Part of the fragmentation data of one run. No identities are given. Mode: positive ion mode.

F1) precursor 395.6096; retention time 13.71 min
(237.1959,7) (241.1479,10) (251.1628,27) (253.1994,9) (269.2174,39) (270.1864,8) (271.1967,14) (293.2266,30) (294.1972,10) (297.1798,9) (307.2364,21) (311.2340,100) (312.2609,23) (325.1913,15) (335.2305,8) (337.2820,7) (377.2961,94) (378.2737,19)

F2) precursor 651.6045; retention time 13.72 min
(263.2388,5) (331.3294,8) (351.3021,41) (352.2327,5) (353.2786,6) (359.3013,20) (369.3281,14) (370.2893,9) (377.3239,100) (378.2689,25) (395.3270,27) (396.3007,5) (614.3309,5) (615.4774,6) (633.4315,58) (634.3397,11) (634.5779,5) (635.4406,4)

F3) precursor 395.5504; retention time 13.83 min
(211.1005,7) (241.1401,14) (251.1449,26) (253.1718,8) (269.1848,40) (270.1894,8) (271.1649,12) (283.2189,10) (293.2135,40) (297.2184,8) (307.2896,14) (308.2565,8) (311.1959,100) (312.1746,15) (325.2194,19) (335.1882,10) (377.3070,92) (378.3098,25)

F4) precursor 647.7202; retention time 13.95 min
(235.0725,9) (286.9775,7) (291.0917,8) (329.1196,11) (330.2717,5) (347.1584,14) (367.1387,4) (385.2117,28) (386.1572,11) (441.2609,100) (442.2696,18) (443.2685,5) (479.2947,5) (535.2430,4) (591.3057,54) (592.2739,13) (613.3687,6)

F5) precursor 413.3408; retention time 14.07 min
(171.0639,8) (188.9941,10) (301.0177,100) (302.1036,30) (303.0843,5) (340.1028,7) (351.2718,4) (393.9331,4) (394.2233,13) (395.3096,11) (396.2360,6)

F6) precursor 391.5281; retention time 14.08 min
(149.0193,100) (150.0173,7) (167.0449,27) (260.2344,11) (260.9706,7) (278.9207,33) (279.1089,11) (280.1541,6)

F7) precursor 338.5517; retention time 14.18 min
(125.1514,4) (135.1735,11) (149.1862,12) (163.1609,8) (177.1831,7) (191.2089,8) (205.1825,7) (212.1969,5) (221.2183,5) (226.2245,7) (240.2206,5) (247.2097,7) (254.2679,7) (268.2874,5) (303.2881,92) (304.3459,22) (321.3316,100) (322.3019,18)

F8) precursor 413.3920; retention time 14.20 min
(170.9817,19) (179.9905,17) (188.9318,18) (240.0893,23) (268.1619,19) (270.1923,21) (301.0905,100) (301.9731,42) (313.2055,19) (368.0829,13) (371.1467,14) (383.1068,14) (394.3196,91) (395.3363,32) (396.2285,33) (397.1247,17) (397.3799,28) (398.2094,17)

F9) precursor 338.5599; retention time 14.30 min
(135.1746,11) (137.1539,5) (149.1398,15) (163.1189,13) (177.1670,8) (191.1164,10) (198.2357,6) (205.1598,7) (219.1570,5) (221.2216,6) (226.2326,6) (240.2601,5) (247.2111,5) (254.2553,7) (303.3159,89) (304.3034,28) (321.2747,100) (322.3195,20)

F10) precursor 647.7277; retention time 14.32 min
(235.0056,8) (291.1392,8) (329.1851,11) (347.1653,17) (385.1861,16) (386.1747,5) (403.2981,5) (441.2817,100) (442.3101,27) (443.3028,5) (527.3455,15) (528.3223,7) (591.3293,43) (592.3177,18) (593.3424,4) (629.3188,7) (645.4741,9)

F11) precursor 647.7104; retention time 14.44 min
(291.0833,6) (329.1785,8) (347.1180,8) (385.2321,13) (386.2549,4) (416.4174,5) (441.2862,64) (442.2469,18) (463.2700,8) (527.3705,100) (528.3621,40) (529.2648,7) (567.3102,10) (568.3617,5) (591.3363,29) (592.3045,11) (629.4883,4) (645.3809,13)

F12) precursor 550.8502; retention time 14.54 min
(157.0726,5) (296.3041,9) (298.3264,100) (299.3049,20) (393.1778,7) (415.3008,7) (435.1812,7) (465.3151,4) (504.2341,9) (505.3572,12) (506.2649,4) (531.3783,25) (532.3246,11) (533.5260,4) (534.4840,10)

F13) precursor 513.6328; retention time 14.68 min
(229.2093,26) (283.3083,41) (311.2856,34) (327.2043,50) (350.0961,49) (376.0117,41) (378.0803,72) (388.0392,67) (390.0698,58) (395.4048,25) (435.1781,25) (494.3184,51) (495.0570,34) (495.3161,45) (496.2647,49) (497.2676,25) (509.2746,28) (511.3477,100)

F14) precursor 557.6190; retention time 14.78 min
(303.2106,26) (305.0731,29) (311.1824,36) (371.1641,93) (372.1022,27) (431.1483,42) (457.2322,36) (459.3481,41) (497.2616,30) (513.1549,26) (513.3256,28) (514.2029,26) (538.1764,58) (538.5356,67) (539.2313,100) (540.2979,57) (541.2770,60) (547.1469,36)

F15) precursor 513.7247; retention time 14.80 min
(228.2233,37) (256.2540,39) (283.2854,100) (311.2938,30) (327.1796,87) (350.0878,42) (378.0440,57) (388.0821,94) (390.0156,86) (391.0744,41) (447.3876,33) (457.3393,32) (469.2387,37) (471.2091,40) (494.2542,40) (495.0991,43) (495.3823,28) (496.1948,57)

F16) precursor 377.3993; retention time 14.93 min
(129.1218,13) (142.1434,8) (157.1096,65) (158.1032,11) (159.1094,90) (160.1121,11) (171.1313,100) (172.1167,9) (183.1259,13) (185.0318,7) (197.1164,36) (198.0957,10) (199.0695,9) (211.1038,16) (251.2169,19) (253.1435,41) (293.1901,22) (359.2552,8)

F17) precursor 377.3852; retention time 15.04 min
(110.1066,57) (157.0945,27) (171.1333,15) (183.2008,15) (195.1145,13) (197.1313,20) (209.1103,13) (223.1357,28) (249.1232,55) (250.1689,26) (251.1493,100) (252.1555,26) (253.1563,29) (277.1772,14) (283.2125,16) (293.2354,85) (294.1801,14) (307.2195,21)

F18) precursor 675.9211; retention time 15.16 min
(336.2196,38) (337.1348,22) (350.1379,49) (355.0936,20) (389.1366,51) (419.1669,67) (449.2098,29) (541.3324,76) (542.3276,49) (543.3580,20) (549.2161,35) (563.2533,100) (564.2845,36) (657.1782,23) (657.4456,35) (658.3997,62) (673.3604,20) (673.6420,29)

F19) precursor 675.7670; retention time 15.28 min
(263.0945,17) (419.1498,60) (420.2088,11) (463.3023,4) (541.3440,100) (542.3037,30) (656.3520,4) (657.3201,5) (670.3627,6) (673.5688,5)

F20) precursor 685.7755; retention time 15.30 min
(402.1780,11) (426.4592,12) (428.3104,13) (480.1786,9) (518.9608,18) (527.7092,11) (552.7100,18) (553.2141,11) (614.7406,10) (640.2976,100) (641.2200,51) (653.2596,12) (666.3069,13) (680.5271,30) (681.6072,32) (681.8700,48) (683.3424,23) (683.6477,21)

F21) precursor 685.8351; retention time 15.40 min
(423.0536,29) (494.2095,63) (530.3040,48) (552.9909,42) (618.9141,36) (619.1219,37) (632.9604,33) (640.2291,50) (640.4294,33) (641.2592,48) (641.8660,40) (644.7100,44) (651.3970,35) (668.4907,40) (679.3976,29) (680.7748,58) (681.5227,74) (682.3021,100)

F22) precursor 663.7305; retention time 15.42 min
(495.2801,14) (496.2942,6) (551.2853,57) (552.2916,25) (607.3245,100) (608.2873,41) (609.2578,5)

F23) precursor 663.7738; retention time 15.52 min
(495.2715,14) (496.2315,8) (551.2857,61) (552.2485,24) (607.3142,100) (608.2971,42) (609.2441,5)

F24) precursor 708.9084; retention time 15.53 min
(607.3282,22) (608.3284,11) (663.4025,100) (664.3209,40) (665.3654,5)

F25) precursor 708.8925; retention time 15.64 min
(607.3215,25) (608.3812,11) (663.3951,100) (664.3629,44) (665.4056,8)

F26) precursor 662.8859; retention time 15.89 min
(218.0992,6) (336.1344,42) (337.1285,12) (354.1983,9) (449.2172,17) (450.1781,7) (495.2635,10) (496.2667,6) (549.2644,72) (550.3004,30) (551.2891,67) (552.2646,16) (607.3216,100) (608.3768,18)

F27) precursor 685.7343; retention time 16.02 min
(196.0866,12) (214.1010,4) (267.0937,4) (391.2299,6) (438.3343,4) (624.5582,4) (627.4222,5) (640.3043,100) (641.3496,40) (669.1433,5) (681.2595,6) (682.3527,6) (683.3428,24) (683.5272,7)

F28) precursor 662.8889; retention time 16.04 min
(218.0858,6) (336.1617,52) (337.1471,12) (338.2063,5) (354.2103,5) (431.3058,16) (432.2589,9) (433.2727,4) (449.2717,18) (450.2397,7) (495.2410,11) (549.2798,100) (550.3137,35) (551.2913,49) (552.2263,15) (607.3021,64) (608.3139,25)

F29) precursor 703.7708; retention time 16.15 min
(389.1635,71) (390.2201,17) (419.1841,47) (447.1736,18) (503.1935,32) (559.1254,17) (569.3695,81) (570.3221,24) (643.4921,24) (645.3514,20) (656.3039,19) (669.2784,16) (684.4532,34) (685.3612,39) (685.7192,19) (686.2661,26) (701.4799,100) (701.7542,18)

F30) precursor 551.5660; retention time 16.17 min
(287.1633,29) (298.3376,35) (313.2145,34) (357.2159,41) (410.2827,30) (425.2192,39) (427.1671,33) (433.2986,32) (460.4614,28) (463.2833,51) (465.2128,60) (490.4098,57) (505.3220,55) (507.3580,31) (511.1378,37) (534.4003,38) (535.2693,43) (549.4274,100)

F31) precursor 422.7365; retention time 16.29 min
(134.1420,41) (135.0970,5) (148.1055,13) (195.0539,7) (196.1304,8) (260.2490,9) (274.2387,5) (296.2600,18) (297.1901,8) (322.2401,8) (336.2350,100) (337.2616,43) (338.2500,11) (350.2550,10) (351.2601,7) (377.2238,9)

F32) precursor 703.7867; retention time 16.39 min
(263.0924,29) (419.1628,75) (420.1882,12) (536.1788,4) (569.3147,100) (570.3673,38) (685.4126,5) (686.7421,5)

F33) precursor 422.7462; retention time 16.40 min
(134.1121,82) (135.1462,6) (148.1293,17) (195.0648,6) (252.1605,4) (274.2414,4) (296.2600,16) (297.2748,5) (322.2295,16) (336.2420,100) (337.2418,69) (338.2444,14) (350.2026,10) (351.2831,7)

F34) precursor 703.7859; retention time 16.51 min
(263.1109,22) (264.2406,5) (419.1495,58) (420.1183,14) (525.2749,5) (532.3658,7) (569.3375,100) (570.2792,31) (570.4871,5) (571.3882,7) (573.1158,7) (614.5667,5) (649.3661,6) (684.1863,5) (685.4537,5) (686.4300,6) (688.3970,6) (701.4362,31)

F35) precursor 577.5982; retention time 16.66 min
(263.1566,12) (266.2943,15) (311.0421,11) (405.1701,9) (464.2568,9) (468.2405,9) (520.5126,10) (535.1827,12) (539.5545,13) (540.4187,13) (554.5225,11) (556.2792,10) (557.4475,45) (558.5255,43) (559.1559,20) (559.4481,13) (560.3648,22) (575.3250,100)

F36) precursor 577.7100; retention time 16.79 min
(239.1255,38) (241.0227,41) (313.1236,48) (338.1398,41) (339.3128,48) (364.9615,52) (374.1831,40) (394.0819,55) (405.1684,100) (415.8351,39) (452.3546,54) (465.4202,38) (530.4814,58) (533.4321,40) (544.2990,43) (559.2168,78) (560.1693,53) (575.2178,62)

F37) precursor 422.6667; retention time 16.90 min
(134.1441,5) (148.1676,10) (296.2040,5) (322.2143,8) (336.2465,100) (337.2517,38) (350.2626,10) (351.3040,10)

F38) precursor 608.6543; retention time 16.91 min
(190.9630,41) (343.2099,41) (352.2718,45) (354.9986,100) (368.3346,41) (489.2093,35) (491.2654,68) (495.1990,34) (496.2962,39) (519.5497,70) (547.4170,76) (548.3582,35) (551.3549,42) (563.7664,39) (577.5440,50) (589.3271,33) (590.3398,96) (591.4490,45)

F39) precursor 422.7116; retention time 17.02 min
(134.0940,8) (148.1203,11) (195.0689,12) (296.1771,6) (322.1894,8) (336.2545,100) (337.2334,23) (337.3853,4) (338.2309,5) (350.2834,12) (351.3190,8) (364.2673,5) (377.2592,8)

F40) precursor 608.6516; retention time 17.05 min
(268.9196,12) (327.2103,14) (345.2399,10) (349.0977,12) (354.3402,11) (355.0026,100) (435.2186,11) (452.8343,10) (495.2626,31) (497.2057,14) (520.8291,15) (525.2434,10) (551.3133,36) (553.2064,12) (562.4000,11) (571.3879,17) (590.3477,21) (592.4774,10)

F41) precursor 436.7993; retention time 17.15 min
(134.1453,39) (148.1297,17) (195.0522,8) (239.0567,5) (310.1752,5) (322.2178,9) (336.2803,43) (337.2909,24) (350.2894,100) (351.2411,43) (352.2595,5) (364.3401,13) (365.3157,6) (392.3148,5) (418.2946,6)

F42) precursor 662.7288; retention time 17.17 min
(218.1296,6) (336.1421,56) (337.1570,12) (354.1530,6) (355.2213,4) (449.2422,23) (450.2270,6) (495.2660,8) (549.2437,100) (550.2516,30) (551.2523,31) (552.2104,9) (607.3128,49) (608.2550,12)

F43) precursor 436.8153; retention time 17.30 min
(134.1493,22) (148.1215,21) (195.1092,16) (239.1289,12) (322.1714,6) (323.2150,5) (329.1172,5) (336.2689,77) (337.2578,20) (338.3246,7) (350.2930,100) (351.2918,46) (364.2623,12) (365.3502,11) (379.2559,6) (390.8025,7) (391.2421,19) (419.3319,7)

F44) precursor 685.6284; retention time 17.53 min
(196.1637,10) (355.0532,9) (356.0313,10) (429.0430,59) (430.0260,39) (431.0597,26) (475.2652,7) (613.3162,10) (640.3070,100) (641.3380,32) (642.2614,9) (659.8644,8) (666.6226,97) (667.5220,23) (667.7750,15) (673.9592,7) (675.2369,8) (683.4133,15)

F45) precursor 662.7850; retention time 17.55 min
(218.0774,7) (336.1877,67) (337.1693,15) (338.2094,5) (354.1841,10) (449.2324,27) (450.2850,9) (495.2095,8) (549.2724,100) (550.2350,34) (551.2728,52) (552.2469,16) (607.2885,67) (608.2621,16)

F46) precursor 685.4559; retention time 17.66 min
(282.3254,6) (355.0513,10) (358.9271,5) (359.8651,4) (429.0539,62) (430.0522,22) (431.0418,13) (639.3803,4) (640.3206,28) (641.3082,7) (648.5544,12) (649.7148,4) (666.6474,100) (667.6531,60) (668.6372,21) (683.4803,5)

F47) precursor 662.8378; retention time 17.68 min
(336.1422,72) (337.1292,11) (354.1767,7) (449.2014,32) (450.2122,8) (495.1229,4) (549.2526,100) (550.2190,29) (551.2658,39) (552.2880,12) (607.3115,55) (608.3269,15) (616.4802,5) (643.5638,6) (652.8379,4)

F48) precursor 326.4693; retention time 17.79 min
(131.1155,4) (186.2127,100) (187.2115,12) (232.9328,11) (302.8307,6)

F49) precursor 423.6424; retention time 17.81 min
(125.1580,31) (135.1093,35) (177.1282,34) (191.1869,49) (203.1988,44) (205.2017,63) (217.1844,100) (231.1866,93) (271.1807,37) (285.2048,56) (299.1439,54) (325.2211,32) (380.7917,30) (383.6962,40) (400.7544,55) (403.8364,54) (404.2542,32) (407.2655,31)

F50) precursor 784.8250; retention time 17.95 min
(262.0595,55) (445.0221,42) (486.7127,43) (511.3588,80) (611.6469,50) (678.2097,51) (721.4524,49) (732.8671,53) (737.4814,72) (751.7094,74) (757.4074,60) (764.5531,49) (766.2888,100) (766.4741,56) (767.2073,65) (770.1844,62) (775.0220,53) (783.2932,57)

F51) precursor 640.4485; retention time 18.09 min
(196.1260,100) (197.1364,14) (214.1297,51) (427.3156,22) (448.1790,8) (527.2822,26) (528.2892,9) (542.6478,7) (563.0004,6) (582.6898,7) (593.7184,8) (611.3052,7) (612.3279,15) (616.5559,6) (617.4017,7) (618.2923,6) (618.8225,8) (620.4555,7)

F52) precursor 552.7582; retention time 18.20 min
(359.9023,9) (361.8789,100) (362.8690,20) (455.2235,14) (471.7221,8) (473.5656,10) (474.1053,9) (489.6632,9) (490.0520,8) (490.7470,9) (491.0026,15) (491.8010,12) (492.3183,15) (493.1373,14) (494.0303,7) (523.1085,10) (523.5494,15) (523.8596,11)

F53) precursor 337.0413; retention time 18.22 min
(115.0344,11) (143.0720,35) (189.0410,65) (190.0215,10) (205.0894,76) (206.0717,8) (221.0866,18) (231.0491,22) (235.9911,9) (236.9140,9) (249.0532,29) (255.7393,5) (267.0670,100) (267.9026,7) (278.9981,5) (291.8191,6) (293.8156,9) (303.2604,6)

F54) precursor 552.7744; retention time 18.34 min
(359.8564,10) (361.8882,100) (362.8815,10) (455.2322,6) (471.6732,13) (472.9867,5) (473.4845,9) (490.6870,9) (491.0923,9) (491.3213,8) (491.8608,15) (492.1476,7) (492.3908,9) (492.5938,5) (493.2104,12) (522.5049,6) (523.5730,18) (523.8509,8)

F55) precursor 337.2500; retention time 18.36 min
(143.0192,21) (188.9994,65) (190.0292,5) (203.0386,7) (205.0812,100) (206.0815,8) (221.0945,12) (231.0485,33) (236.9829,5) (249.0476,31) (266.1002,11) (267.0698,82) (268.0043,11) (275.8519,7) (291.7910,10) (293.8307,22) (310.8276,8) (335.6509,4)

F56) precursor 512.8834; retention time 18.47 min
(425.0173,50) (455.2170,100) (475.7236,52) (484.8793,53) (485.7726,58) (486.4007,75) (487.7657,56) (488.7896,46) (489.7144,59) (490.1112,85) (490.4593,49) (491.1330,78) (492.1427,56) (493.0128,54) (493.5569,50) (499.0227,48) (503.5356,51) (504.7241,60)

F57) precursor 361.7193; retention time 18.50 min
(156.0091,8) (171.9909,13) (199.9378,17) (200.9821,5) (217.9980,14) (261.9417,100) (262.9449,8) (287.8867,7) (289.8938,45) (290.9589,5) (332.2249,5) (336.3546,6) (337.7394,7) (338.0044,7) (340.0506,5) (342.1325,11) (343.0823,6)

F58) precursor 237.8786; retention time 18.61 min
(193.0289,6) (206.0367,100) (217.9411,21) (219.0659,6) (220.8909,5) (235.9391,31)

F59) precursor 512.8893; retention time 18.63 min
(455.1812,48) (472.1884,69) (473.2077,41) (473.7642,50) (475.3901,45) (484.6627,65) (489.7190,51) (490.3959,45) (490.6991,68) (491.2233,100) (491.6706,61) (492.4354,80) (493.3586,50) (493.7850,69) (494.3867,66) (496.7894,44) (503.8873,42) (506.8227,62)

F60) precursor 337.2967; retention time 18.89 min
(143.0306,32) (189.0509,83) (189.9938,8) (205.0895,97) (206.0874,15) (221.1396,15) (231.0662,35) (249.0667,38) (249.9784,10) (266.0632,9) (267.0443,100) (268.0460,12) (278.9309,12) (291.8665,9) (292.8206,5) (293.8355,26) (308.8096,5) (318.0238,6)

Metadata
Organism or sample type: Fungi
Instrument: amaZon X
Preparation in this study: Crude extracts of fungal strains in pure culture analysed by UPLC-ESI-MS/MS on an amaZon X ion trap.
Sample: method: UPLC-ESI-MS/MS, amaZon X; setting: root endosphere isolate; material: crude extract of pure fungal culture
Data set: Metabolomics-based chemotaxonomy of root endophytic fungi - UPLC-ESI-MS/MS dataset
